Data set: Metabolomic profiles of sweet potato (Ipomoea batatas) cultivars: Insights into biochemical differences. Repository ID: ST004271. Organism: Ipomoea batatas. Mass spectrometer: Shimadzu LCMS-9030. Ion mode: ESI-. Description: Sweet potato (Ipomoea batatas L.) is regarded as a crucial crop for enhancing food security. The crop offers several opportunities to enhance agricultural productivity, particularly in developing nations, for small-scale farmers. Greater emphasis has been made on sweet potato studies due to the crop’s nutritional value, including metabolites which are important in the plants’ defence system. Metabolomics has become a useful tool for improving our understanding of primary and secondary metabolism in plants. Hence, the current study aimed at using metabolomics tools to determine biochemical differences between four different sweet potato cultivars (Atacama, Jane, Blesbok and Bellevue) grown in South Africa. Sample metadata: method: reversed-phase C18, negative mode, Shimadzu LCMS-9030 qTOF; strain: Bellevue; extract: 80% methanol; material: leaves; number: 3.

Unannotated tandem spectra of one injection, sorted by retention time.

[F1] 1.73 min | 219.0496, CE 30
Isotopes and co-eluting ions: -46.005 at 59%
111.007 , 100

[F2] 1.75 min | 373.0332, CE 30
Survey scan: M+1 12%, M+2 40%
149.059 , 100
175.040 , 52

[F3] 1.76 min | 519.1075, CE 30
119.939 , 15
289.072 , 100

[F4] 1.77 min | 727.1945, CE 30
175.026 , 82
199.024 , 68
303.071 , 73
709.185 , 100

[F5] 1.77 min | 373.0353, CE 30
149.061 , 95
175.025 , 79
237.043 , 100

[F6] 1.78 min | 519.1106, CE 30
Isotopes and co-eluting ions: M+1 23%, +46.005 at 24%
203.074 , 23
245.084 , 20
289.072 , 100
341.092 , 18

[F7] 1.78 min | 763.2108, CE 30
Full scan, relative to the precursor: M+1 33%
173.044 , 92
311.078 , 100

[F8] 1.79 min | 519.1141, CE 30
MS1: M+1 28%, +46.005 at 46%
289.072 , 100

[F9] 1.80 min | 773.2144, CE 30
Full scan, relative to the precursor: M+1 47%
173.045 , 100
311.078 , 85
526.684 , 9
533.448 , 8

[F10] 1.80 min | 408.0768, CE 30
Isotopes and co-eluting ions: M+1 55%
125.024 , 100
161.025 , 25

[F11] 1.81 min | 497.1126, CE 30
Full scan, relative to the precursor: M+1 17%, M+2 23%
137.024 , 17
167.032 , 5
179.034 , 11
203.073 , 7
205.050 , 7
209.043 , 3
239.056 , 11
245.083 , 17
289.072 , 100
299.077 , 5
341.088 , 27
451.127 , 13

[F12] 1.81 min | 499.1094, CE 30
137.024 , 100
239.054 , 55
341.087 , 91

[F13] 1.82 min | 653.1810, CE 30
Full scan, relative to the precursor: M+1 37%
173.045 , 100
191.057 , 38
311.078 , 21
341.088 , 27

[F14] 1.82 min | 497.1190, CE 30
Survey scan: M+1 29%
137.025 , 16
179.036 , 11
203.072 , 5
205.051 , 8
209.046 , 13
239.057 , 16
245.083 , 22
285.264 , 2
289.073 , 100
299.076 , 4
341.090 , 31
451.125 , 12

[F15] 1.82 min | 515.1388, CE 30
191.055 , 100

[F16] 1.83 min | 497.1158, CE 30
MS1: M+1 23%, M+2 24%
125.024 , 6
137.024 , 21
179.034 , 11
203.071 , 8
209.046 , 8
239.056 , 23
245.081 , 25
271.055 , 4
289.072 , 100
299.080 , 9
341.089 , 50
451.125 , 15

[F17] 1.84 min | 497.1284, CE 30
107.967 , 2
109.032 , 4
137.024 , 33
179.035 , 6
205.050 , 6
209.045 , 5
221.082 , 3
233.043 , 3
239.056 , 14
245.083 , 27
281.067 , 7
289.072 , 100
299.074 , 3
341.087 , 36
451.129 , 9

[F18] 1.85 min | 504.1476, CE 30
161.024 , 100
162.027 , 91
179.034 , 54
180.038 , 34

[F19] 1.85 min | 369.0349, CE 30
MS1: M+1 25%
134.507 , 33
137.023 , 100
173.045 , 84

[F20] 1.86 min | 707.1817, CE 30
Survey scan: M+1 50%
118.182 , 27
191.054 , 96
604.055 , 19
707.186 , 100

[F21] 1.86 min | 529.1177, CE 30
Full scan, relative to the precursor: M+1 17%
341.089 , 100

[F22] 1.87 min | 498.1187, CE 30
246.087 , 44
289.069 , 60
290.078 , 100

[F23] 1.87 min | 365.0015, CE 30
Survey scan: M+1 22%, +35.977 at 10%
119.050 , 100
120.996 , 34
257.036 , 12

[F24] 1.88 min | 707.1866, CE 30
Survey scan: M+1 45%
191.056 , 67
707.186 , 100

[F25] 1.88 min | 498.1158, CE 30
137.024 , 50
245.080 , 31
246.078 , 26
246.088 , 29
289.070 , 70
290.076 , 100
452.125 , 44

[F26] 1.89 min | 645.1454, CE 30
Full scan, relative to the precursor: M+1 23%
173.046 , 100
311.077 , 53

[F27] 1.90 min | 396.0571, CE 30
173.045 , 100

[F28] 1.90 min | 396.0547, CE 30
160.774 , 23
173.046 , 100

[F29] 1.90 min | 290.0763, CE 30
147.040 , 100

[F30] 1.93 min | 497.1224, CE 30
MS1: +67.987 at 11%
125.025 , 5
137.024 , 17
151.044 , 4
179.035 , 9
203.072 , 5
209.047 , 6
239.057 , 13
245.081 , 36
289.072 , 100
341.091 , 15
451.125 , 19

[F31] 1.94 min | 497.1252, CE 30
137.025 , 13
165.020 , 8
179.037 , 7
187.039 , 6
203.071 , 18
205.050 , 8
239.057 , 12
245.085 , 33
281.065 , 5
289.072 , 100
341.087 , 11
451.127 , 25

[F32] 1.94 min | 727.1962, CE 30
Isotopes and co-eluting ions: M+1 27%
175.022 , 42
199.026 , 100
709.186 , 100

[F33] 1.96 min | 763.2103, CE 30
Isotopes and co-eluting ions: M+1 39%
137.027 , 11
137.248 , 7
173.046 , 91
311.077 , 100

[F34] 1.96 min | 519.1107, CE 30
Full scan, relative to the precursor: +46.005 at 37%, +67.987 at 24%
137.026 , 25
229.156 , 39
245.086 , 26
289.071 , 100

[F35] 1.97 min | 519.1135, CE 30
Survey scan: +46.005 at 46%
289.073 , 100

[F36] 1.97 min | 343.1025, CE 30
143.413 , 100

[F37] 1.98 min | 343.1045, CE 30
165.020 , 100

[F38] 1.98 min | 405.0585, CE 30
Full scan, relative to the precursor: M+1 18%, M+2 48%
175.025 , 100

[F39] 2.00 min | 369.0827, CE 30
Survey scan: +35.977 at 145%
173.044 , 100

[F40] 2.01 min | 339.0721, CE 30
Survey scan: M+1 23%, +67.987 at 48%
177.020 , 100
